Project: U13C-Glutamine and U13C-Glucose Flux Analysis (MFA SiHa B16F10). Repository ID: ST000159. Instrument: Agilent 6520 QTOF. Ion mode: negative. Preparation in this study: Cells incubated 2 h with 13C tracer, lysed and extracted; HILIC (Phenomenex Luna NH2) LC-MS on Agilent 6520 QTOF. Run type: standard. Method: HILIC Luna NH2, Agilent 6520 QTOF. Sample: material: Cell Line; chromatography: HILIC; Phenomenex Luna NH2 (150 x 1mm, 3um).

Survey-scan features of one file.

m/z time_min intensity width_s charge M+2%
635.366 27.13 1.3e3 41 - -
783.426 27.13 1.1e3 39 1 -
477.295 27.13 1.1e3 22 - -
483.297 27.13 1.0e3 13 - -
674.363 27.13 9.5e2 17 - -
687.376 27.13 9.2e2 34 - -
714.387 27.13 9.2e2 13 - -
751.377 27.13 8.9e2 13 - -
653.353 27.13 8.5e2 20 - -
630.330 27.13 7.8e2 25 - -
175.164 27.13 7.8e2 42 - -
693.378 27.13 7.7e2 14 - -
718.380 27.13 7.5e2 13 - -
349.195 27.13 7.4e2 8 - -
460.303 27.15 1.3e3 31 - -
217.102 27.15 1.2e3 9 - -
644.359 27.15 1.1e3 13 - -
691.374 27.15 8.9e2 46 - -
646.354 27.15 8.8e2 30 - -
566.311 27.15 8.6e2 34 - -
520.324 27.15 7.9e2 19 - -
464.279 27.15 7.7e2 12 - -
765.393 27.15 7.7e2 26 - -
175.959 27.15 7.6e2 8 - -
835.425 27.15 7.2e2 23 - -
609.355 27.16 1.7e3 29 - -
737.374 27.16 1.0e3 34 - -
755.423 27.16 9.0e2 8 - -
875.453 27.16 8.9e2 12 - -
278.148 27.16 8.6e2 10 - -
535.318 27.16 8.5e2 17 - -
647.357 27.16 7.9e2 16 - -
451.280 27.16 7.6e2 21 - -
673.369 27.18 1.5e3 39 - -
261.128 27.18 1.4e3 22 - -
445.290 27.18 1.4e3 4 - -
248.178 27.18 1.3e3 11 - -
619.346 27.18 1.1e3 26 - -
689.365 27.18 1.0e3 23 1 -
511.307 27.18 1.0e3 31 - -
